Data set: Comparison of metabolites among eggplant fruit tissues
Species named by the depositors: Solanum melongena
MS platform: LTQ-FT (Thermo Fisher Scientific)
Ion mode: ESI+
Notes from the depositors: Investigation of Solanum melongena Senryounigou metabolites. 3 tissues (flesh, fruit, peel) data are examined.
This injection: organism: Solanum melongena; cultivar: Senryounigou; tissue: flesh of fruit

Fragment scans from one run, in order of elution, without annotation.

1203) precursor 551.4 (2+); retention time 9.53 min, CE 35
mz_values: [185.1, 210.2, 211.2, 324.3, 325.3, 390.1, 422.3, 438.2, 454.6, 494.9, 633.5, 720.6, 778.3, 779.3, 780.4, 859.3, 860.5, 988.5, 989.4]
intensity_values: [6, 7, 6, 99, 9, 5, 5, 8, 4, 12, 6, 6, 100, 48, 7, 11, 13, 32, 9]

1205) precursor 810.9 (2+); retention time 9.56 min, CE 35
mz_values: [308.4, 456.2, 538.3, 665.8, 666.5, 667.2, 680.1, 681.0, 722.6, 727.8, 736.3, 737.0, 737.6, 788.1, 789.1, 792.9, 793.5, 994.6, 995.8, 1048.5, 1065.4, 1066.5, 1164.6, 1165.7, 1166.6, 1221.8, 1222.7]
intensity_values: [4, 6, 5, 20, 12, 5, 100, 16, 39, 10, 81, 82, 33, 23, 6, 4, 14, 7, 6, 4, 20, 7, 35, 24, 6, 10, 11]

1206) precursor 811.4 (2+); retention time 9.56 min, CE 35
mz_values: [665.9, 666.6, 679.8, 680.6, 722.7, 727.7, 736.6, 737.5, 788.1, 789.1, 793.2, 994.6, 1065.6, 1066.6, 1164.5, 1165.6, 1166.6, 1221.6, 1222.6]
intensity_values: [6, 10, 34, 28, 17, 4, 100, 21, 13, 5, 8, 6, 8, 5, 16, 11, 5, 8, 5]

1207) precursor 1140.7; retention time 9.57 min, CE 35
mz_values: [1010.6, 1081.6, 1082.6, 1083.6, 1084.7, 1121.7, 1122.6, 1123.8]
intensity_values: [5, 100, 54, 29, 5, 31, 24, 7]

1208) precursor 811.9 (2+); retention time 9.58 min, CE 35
mz_values: [666.0, 680.1, 681.2, 722.4, 723.2, 728.2, 736.6, 737.6, 788.1, 793.6, 1065.5, 1164.6, 1165.6, 1166.7, 1221.6, 1222.5]
intensity_values: [14, 55, 13, 7, 8, 5, 100, 20, 17, 10, 8, 22, 11, 5, 7, 5]

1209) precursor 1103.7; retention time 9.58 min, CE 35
mz_values: [339.2, 485.5, 486.4, 487.4, 514.4, 579.3, 607.4, 647.4, 648.4, 665.4, 666.3, 667.3, 745.6, 746.5, 834.7, 859.2, 875.8, 891.5, 892.5, 893.5, 1043.5, 1044.6, 1045.4, 1083.6, 1084.7, 1085.7]
intensity_values: [7, 15, 5, 4, 6, 4, 13, 21, 8, 100, 35, 6, 6, 5, 5, 6, 5, 5, 17, 5, 46, 32, 5, 28, 12, 4]

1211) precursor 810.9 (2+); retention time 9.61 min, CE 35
mz_values: [308.4, 665.8, 666.7, 680.1, 681.0, 722.7, 728.0, 736.6, 737.6, 788.0, 793.4, 994.7, 1065.5, 1066.5, 1164.5, 1165.6, 1221.7, 1222.7]
intensity_values: [4, 6, 9, 61, 14, 15, 10, 100, 18, 12, 8, 5, 10, 5, 16, 11, 7, 5]

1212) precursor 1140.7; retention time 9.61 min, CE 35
mz_values: [1010.6, 1054.6, 1081.7, 1082.7, 1083.6, 1121.6, 1122.7, 1123.7]
intensity_values: [5, 4, 100, 47, 25, 43, 23, 12]

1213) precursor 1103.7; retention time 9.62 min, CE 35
mz_values: [339.2, 357.3, 485.3, 486.4, 504.3, 536.4, 607.4, 632.4, 647.4, 648.4, 665.4, 666.4, 667.4, 834.3, 859.1, 892.3, 1043.4, 1044.5, 1045.5, 1083.6, 1084.7, 1085.6]
intensity_values: [8, 4, 6, 8, 8, 5, 10, 9, 24, 10, 100, 40, 9, 6, 5, 20, 39, 18, 10, 24, 18, 5]

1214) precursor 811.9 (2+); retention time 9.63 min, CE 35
mz_values: [666.1, 680.1, 681.0, 722.4, 723.1, 728.1, 736.6, 737.5, 788.2, 793.6, 994.3, 1065.5, 1066.6, 1164.6, 1165.6, 1221.6, 1222.6]
intensity_values: [13, 41, 11, 5, 7, 6, 100, 25, 16, 7, 5, 7, 4, 14, 12, 5, 6]

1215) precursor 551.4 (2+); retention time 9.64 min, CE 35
mz_values: [183.0, 210.2, 243.3, 324.2, 325.3, 438.3, 486.5, 495.0, 511.4, 633.6, 665.4, 720.3, 752.9, 760.6, 778.3, 779.5, 780.5, 859.4, 860.3, 874.2, 970.8, 988.6, 989.6]
intensity_values: [4, 9, 4, 78, 14, 17, 8, 9, 4, 9, 6, 7, 13, 7, 100, 53, 11, 10, 6, 15, 6, 25, 15]

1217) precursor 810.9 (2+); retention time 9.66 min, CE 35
mz_values: [308.3, 666.1, 667.1, 680.1, 680.9, 681.6, 722.7, 723.7, 727.7, 736.7, 737.6, 788.2, 793.1, 1065.5, 1066.6, 1164.6, 1165.6, 1221.6, 1222.6]
intensity_values: [5, 18, 5, 56, 6, 4, 14, 5, 5, 100, 14, 12, 8, 8, 5, 22, 10, 8, 6]

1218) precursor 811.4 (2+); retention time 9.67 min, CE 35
mz_values: [308.2, 666.1, 679.8, 680.6, 681.5, 722.6, 723.7, 727.7, 728.5, 736.4, 737.1, 738.0, 788.2, 789.2, 793.1, 793.9, 994.5, 995.5, 1065.5, 1066.5, 1164.6, 1165.6, 1166.5, 1221.6, 1222.5, 1223.6]
intensity_values: [5, 25, 47, 67, 7, 27, 6, 10, 4, 93, 100, 7, 28, 7, 10, 5, 7, 5, 10, 10, 31, 15, 6, 11, 9, 5]

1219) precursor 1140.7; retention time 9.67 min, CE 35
mz_values: [1010.5, 1053.7, 1081.6, 1082.7, 1083.8, 1084.7, 1121.7, 1122.5, 1123.7]
intensity_values: [6, 4, 100, 58, 20, 7, 37, 26, 10]

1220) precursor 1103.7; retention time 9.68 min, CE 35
mz_values: [391.3, 485.5, 486.4, 504.4, 607.2, 608.3, 632.3, 647.4, 648.4, 665.4, 666.4, 667.4, 746.6, 834.3, 835.6, 891.4, 892.4, 893.4, 970.5, 1043.5, 1044.6, 1045.5, 1083.6, 1084.7]
intensity_values: [5, 12, 10, 5, 12, 9, 8, 29, 11, 100, 49, 8, 7, 9, 4, 9, 22, 5, 7, 39, 17, 11, 35, 17]

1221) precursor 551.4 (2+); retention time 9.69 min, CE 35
mz_values: [210.2, 211.4, 324.3, 325.3, 389.8, 438.5, 446.5, 485.5, 494.9, 504.5, 575.3, 632.6, 633.2, 760.5, 778.4, 779.5, 859.5, 860.5, 861.4, 988.6, 989.6]
intensity_values: [10, 6, 93, 15, 5, 21, 6, 5, 10, 4, 5, 6, 4, 7, 100, 39, 11, 9, 6, 27, 9]

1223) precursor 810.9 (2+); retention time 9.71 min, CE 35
mz_values: [665.9, 666.6, 679.8, 680.6, 722.6, 727.7, 736.6, 737.6, 788.1, 793.1, 1065.6, 1066.6, 1164.5, 1165.6, 1221.6, 1222.7]
intensity_values: [11, 10, 38, 34, 19, 4, 100, 25, 19, 5, 8, 4, 18, 13, 9, 6]

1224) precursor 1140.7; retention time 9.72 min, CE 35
mz_values: [914.5, 1011.0, 1081.6, 1082.6, 1083.8, 1084.8, 1111.6, 1121.7, 1122.6, 1123.7]
intensity_values: [5, 4, 100, 69, 18, 5, 4, 34, 29, 7]

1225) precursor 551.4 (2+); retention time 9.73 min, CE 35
mz_values: [185.3, 190.3, 228.0, 324.2, 325.2, 438.5, 494.9, 519.9, 575.3, 632.4, 720.5, 721.5, 761.0, 778.3, 779.4, 780.4, 859.5, 860.7, 874.4, 988.7, 989.6, 990.5]
intensity_values: [4, 6, 4, 84, 10, 9, 8, 6, 4, 7, 8, 6, 7, 100, 32, 9, 9, 5, 8, 16, 11, 5]

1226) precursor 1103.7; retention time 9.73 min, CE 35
mz_values: [339.1, 485.3, 486.4, 504.3, 536.2, 607.4, 608.4, 632.3, 647.4, 648.4, 665.3, 666.3, 667.5, 834.4, 892.4, 893.7, 1043.5, 1044.4, 1045.5, 1073.6, 1083.6, 1084.6, 1085.7]
intensity_values: [7, 14, 19, 5, 4, 9, 6, 4, 24, 10, 100, 33, 14, 7, 19, 9, 25, 25, 11, 5, 17, 11, 5]

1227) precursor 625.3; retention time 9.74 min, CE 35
mz_values: [381.2, 395.4, 411.4, 413.4, 414.4, 593.5, 595.3, 607.3, 608.4]
intensity_values: [9, 15, 5, 40, 4, 16, 4, 100, 26]

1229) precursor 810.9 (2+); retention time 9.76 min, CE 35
mz_values: [308.2, 666.2, 667.1, 679.8, 680.6, 681.5, 722.7, 723.7, 727.8, 728.5, 736.4, 737.2, 780.6, 788.1, 789.0, 793.4, 794.5, 994.6, 995.7, 1065.5, 1066.6, 1164.6, 1165.5, 1166.5, 1221.6, 1222.5]
intensity_values: [6, 32, 7, 66, 56, 6, 23, 4, 7, 5, 100, 83, 5, 22, 7, 19, 4, 6, 5, 16, 9, 31, 18, 5, 10, 11]

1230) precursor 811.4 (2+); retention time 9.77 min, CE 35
mz_values: [308.2, 666.2, 666.9, 680.1, 681.2, 722.6, 723.5, 727.8, 728.5, 736.4, 737.1, 738.2, 787.9, 788.6, 793.7, 794.5, 994.5, 1065.4, 1066.5, 1164.6, 1165.7, 1166.8, 1221.6, 1222.6]
intensity_values: [5, 30, 6, 80, 19, 18, 7, 11, 5, 77, 100, 5, 20, 13, 14, 4, 7, 9, 6, 27, 23, 7, 11, 6]

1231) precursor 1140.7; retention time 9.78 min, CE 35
mz_values: [1010.5, 1081.6, 1082.7, 1083.7, 1084.7, 1121.7, 1122.6, 1123.6]
intensity_values: [12, 100, 59, 35, 10, 29, 27, 11]

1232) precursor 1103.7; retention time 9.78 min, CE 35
mz_values: [339.2, 485.3, 486.3, 607.4, 633.0, 647.4, 648.5, 665.4, 666.4, 667.5, 834.1, 835.3, 891.5, 892.4, 893.5, 1043.5, 1044.5, 1083.7, 1084.5]
intensity_values: [9, 15, 9, 14, 5, 23, 8, 100, 44, 10, 14, 4, 4, 13, 9, 33, 15, 26, 14]

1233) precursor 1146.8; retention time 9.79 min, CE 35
mz_values: [1043.3, 1087.2, 1101.5, 1102.4]
intensity_values: [5, 5, 100, 12]

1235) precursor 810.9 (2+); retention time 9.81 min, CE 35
mz_values: [665.9, 666.7, 680.1, 681.1, 722.4, 723.1, 727.8, 736.6, 737.6, 788.0, 789.1, 793.3, 994.5, 1065.5, 1066.6, 1164.6, 1165.6, 1166.7, 1221.6, 1222.6]
intensity_values: [10, 11, 59, 13, 10, 12, 7, 100, 18, 15, 4, 10, 5, 10, 5, 19, 13, 5, 9, 6]

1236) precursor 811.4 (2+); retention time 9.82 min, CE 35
mz_values: [665.9, 666.5, 680.1, 681.1, 722.6, 727.6, 736.7, 737.6, 788.2, 789.2, 793.2, 994.4, 1065.6, 1164.5, 1165.6, 1166.6, 1221.6, 1222.7]
intensity_values: [7, 10, 45, 14, 16, 7, 100, 21, 15, 6, 8, 5, 8, 16, 10, 4, 7, 4]

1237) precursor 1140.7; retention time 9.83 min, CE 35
mz_values: [1010.8, 1081.6, 1082.6, 1083.7, 1121.7, 1122.7, 1123.8]
intensity_values: [5, 100, 45, 13, 33, 21, 5]

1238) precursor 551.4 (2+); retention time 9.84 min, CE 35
mz_values: [185.2, 210.2, 243.2, 324.2, 325.3, 389.6, 462.6, 495.2, 495.9, 500.3, 536.2, 632.5, 721.4, 760.5, 778.4, 779.5, 859.4, 988.6, 989.6]
intensity_values: [4, 13, 8, 80, 11, 4, 4, 7, 5, 9, 8, 7, 5, 7, 100, 36, 13, 13, 14]

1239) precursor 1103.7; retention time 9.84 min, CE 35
mz_values: [339.2, 485.4, 486.5, 536.3, 607.3, 632.3, 647.5, 648.4, 665.4, 666.4, 667.3, 745.7, 834.2, 892.5, 1043.5, 1044.5, 1045.5, 1083.7, 1084.8]
intensity_values: [7, 14, 9, 8, 16, 6, 26, 7, 100, 45, 6, 9, 5, 14, 25, 23, 6, 26, 8]

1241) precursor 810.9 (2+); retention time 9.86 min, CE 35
mz_values: [666.1, 679.9, 680.6, 722.7, 723.7, 727.7, 736.7, 737.8, 788.0, 793.2, 793.9, 1065.6, 1066.6, 1164.6, 1165.6, 1166.5, 1221.7, 1222.6]
intensity_values: [15, 36, 23, 13, 5, 6, 100, 16, 17, 8, 4, 8, 5, 18, 11, 4, 10, 5]

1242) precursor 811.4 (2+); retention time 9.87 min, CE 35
mz_values: [665.8, 666.6, 680.1, 681.1, 722.5, 727.8, 736.6, 737.5, 788.1, 793.3, 994.6, 1065.5, 1066.6, 1164.5, 1165.6, 1221.7, 1222.7]
intensity_values: [8, 11, 57, 11, 12, 5, 100, 23, 14, 9, 4, 8, 4, 17, 9, 7, 5]

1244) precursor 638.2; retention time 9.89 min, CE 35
mz_values: [222.3, 245.0, 255.0, 272.5, 281.0, 299.0, 300.2, 322.8, 323.9, 356.7, 377.0, 412.8, 419.0, 430.6, 436.7, 452.9, 454.3, 454.9, 469.8, 470.8, 488.8, 554.4, 584.9, 602.8, 607.3, 620.6, 621.4]
intensity_values: [4, 5, 18, 8, 36, 92, 5, 100, 13, 4, 6, 8, 8, 26, 9, 7, 17, 22, 13, 53, 65, 4, 9, 24, 14, 47, 12]

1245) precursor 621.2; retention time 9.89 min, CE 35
mz_values: [255.0, 264.6, 272.9, 281.0, 286.8, 298.9, 305.0, 311.2, 322.4, 323.0, 339.0, 366.6, 381.3, 385.2, 387.7, 396.6, 407.3, 409.2, 410.2, 411.4, 427.3, 428.9, 430.5, 437.3, 439.2, 455.1, 470.8, 492.8, 535.5, 585.0, 589.0, 590.9, 602.1, 603.1, 604.3, 608.1]
intensity_values: [23, 46, 7, 15, 9, 55, 7, 6, 22, 100, 6, 19, 28, 30, 12, 10, 14, 83, 7, 8, 23, 80, 11, 9, 8, 15, 37, 6, 6, 12, 11, 23, 10, 17, 17, 13]

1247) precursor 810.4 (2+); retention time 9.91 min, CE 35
mz_values: [308.4, 538.4, 665.9, 666.5, 679.9, 680.6, 722.7, 723.5, 727.8, 736.4, 737.1, 738.1, 788.1, 789.3, 793.0, 793.8, 994.6, 1065.5, 1066.5, 1164.6, 1165.5, 1166.6, 1221.6, 1222.7]
intensity_values: [5, 5, 18, 14, 46, 75, 23, 5, 11, 100, 89, 11, 28, 4, 10, 6, 11, 10, 8, 31, 22, 8, 14, 11]

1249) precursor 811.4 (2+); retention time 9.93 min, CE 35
mz_values: [308.2, 456.4, 657.8, 666.1, 667.0, 680.1, 680.9, 681.6, 722.8, 723.5, 728.0, 736.4, 737.1, 738.0, 780.7, 788.1, 789.2, 793.3, 994.5, 1065.6, 1066.7, 1164.6, 1165.6, 1166.6, 1221.7, 1222.7]
intensity_values: [6, 4, 4, 31, 9, 100, 11, 5, 28, 7, 5, 88, 93, 12, 4, 32, 6, 9, 5, 12, 5, 28, 16, 7, 13, 8]

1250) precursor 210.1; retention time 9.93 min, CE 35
mz_values: [175.0, 193.0, 194.1]
intensity_values: [8, 100, 5]

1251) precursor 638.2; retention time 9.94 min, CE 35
mz_values: [183.1, 195.0, 222.1, 255.3, 273.0, 281.1, 299.1, 303.0, 323.0, 324.2, 366.4, 395.1, 413.1, 427.4, 431.0, 432.0, 436.7, 465.2, 471.0, 553.7, 591.0, 621.4]
intensity_values: [13, 23, 7, 22, 26, 6, 100, 10, 60, 14, 13, 18, 15, 18, 8, 20, 52, 30, 11, 41, 9, 42]

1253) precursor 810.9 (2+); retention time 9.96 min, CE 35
mz_values: [666.1, 679.9, 680.6, 722.4, 723.1, 727.7, 736.6, 737.6, 788.1, 793.3, 994.4, 1065.6, 1066.6, 1164.6, 1165.5, 1221.6, 1222.6]
intensity_values: [17, 35, 33, 11, 7, 6, 100, 21, 19, 8, 5, 11, 6, 20, 13, 9, 6]
